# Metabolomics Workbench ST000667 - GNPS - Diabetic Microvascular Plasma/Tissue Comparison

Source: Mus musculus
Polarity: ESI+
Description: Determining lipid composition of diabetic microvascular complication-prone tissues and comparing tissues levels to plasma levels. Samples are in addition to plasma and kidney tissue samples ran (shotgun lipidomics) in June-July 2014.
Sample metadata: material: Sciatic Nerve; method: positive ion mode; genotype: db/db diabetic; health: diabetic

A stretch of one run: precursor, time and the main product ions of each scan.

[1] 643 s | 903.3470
* 263.2372	242
* 265.2529	410
* 339.2892	286
* 575.5021	397
* 577.5183	364
* 601.5161	6464
* 602.5228	346
* 603.5306	9999
* 604.5410	931
* 605.5460	6030
* 606.5535	305
* 629.5483	687
* 867.7718	209
* 885.7874	1234
* 899.9143	207

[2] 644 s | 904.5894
* 265.2517	220
* 601.5167	1539
* 602.5204	3708
* 603.5308	5815
* 604.5360	9999
* 605.5417	5449
* 606.5518	3166
* 607.5549	1339
* 630.5499	302
* 886.7909	472
* 887.7914	608

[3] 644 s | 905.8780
* 59.0636	521
* 578.5119	206
* 601.5166	441
* 602.5201	2017
* 603.5260	4719
* 604.5332	7618
* 605.5400	9999
* 606.5438	8591
* 607.5547	3018
* 608.5580	2359
* 631.5558	296
* 632.5593	348
* 888.7969	1517
* 902.9043	273

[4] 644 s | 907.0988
* 59.0634	1585
* 577.5112	256
* 578.5174	256
* 602.5187	949
* 603.5233	2965
* 604.5308	6033
* 605.5372	9060
* 606.5439	9999
* 607.5474	7581
* 608.5562	3065
* 609.5601	1844
* 631.5552	249
* 632.5623	334
* 633.5674	389
* 889.8040	1387

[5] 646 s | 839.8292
* 537.4849	163
* 538.4914	259
* 551.5001	514
* 552.5048	1155
* 565.5159	1295
* 566.5209	2289
* 579.5270	110
* 580.5381	279
* 594.5514	60
* 700.6964	52
* 766.7345	245
* 837.1649	51
* 839.8184	9999

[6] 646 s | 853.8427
* 551.5006	2743
* 552.5052	5350
* 579.5317	5163
* 580.5357	9999
* 780.7559	617

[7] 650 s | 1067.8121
* 195.0356	3426
* 853.7959	1359
* 873.6830	687
* 873.7260	1375
* 878.7976	230
* 879.7957	1379
* 879.8209	460
* 881.8376	1841
* 883.7561	230
* 883.7796	1152
* 883.8148	1152
* 884.7796	1614
* 885.7706	2538
* 904.8116	1166
* 905.8129	466
* 905.8359	2450
* 909.7894	9999
* 1064.3446	253

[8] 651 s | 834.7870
* 535.4995	1527
* 535.5189	753
* 537.5200	9999
* 561.5210	7480
* 563.5332	1604
* 575.5039	4047
* 577.5172	1283
* 589.5569	381
* 747.4927	344
* 817.7401	809
* 817.7621	269
* 817.7801	539
* 834.7830	5009

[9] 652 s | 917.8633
* 263.2357	238
* 339.2900	268
* 601.5162	2185
* 602.5198	4041
* 603.5310	2450
* 604.5362	4991
* 605.5390	316
* 606.5413	466
* 615.5336	955
* 616.5332	1891
* 617.5491	5286
* 618.5497	9999
* 619.5650	2242
* 620.5652	4548
* 630.5471	405
* 644.5684	349
* 899.8816	240
* 900.8016	1817

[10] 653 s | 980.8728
* 203.1770	141
* 577.5146	181
* 597.4732	132
* 605.5420	318
* 631.5524	234
* 633.5538	166
* 633.5751	174
* 651.5355	115
* 653.5403	561
* 657.5860	146
* 659.6033	594
* 679.5496	701
* 681.5760	1146
* 683.5923	142
* 685.6180	205
* 707.5966	336
* 786.6594	135
* 912.8149	136
* 945.8123	148
* 963.8254	1241
* 963.8651	630
* 980.8626	9999

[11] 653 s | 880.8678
* 577.5173	2799
* 578.5204	8674
* 579.5250	9999
* 580.5357	6670
* 581.5389	6707
* 605.5480	2356
* 606.5519	7996
* 607.5553	9278
* 863.7927	320
* 877.9892	286

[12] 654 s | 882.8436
* 553.5115	290
* 577.5163	694
* 578.5190	2926
* 579.5239	6491
* 580.5301	9999
* 581.5326	9425
* 582.5402	5305
* 583.5461	2899
* 605.5533	560
* 606.5497	2645
* 607.5537	6172
* 608.5556	7834
* 609.5602	4810
* 865.8065	447
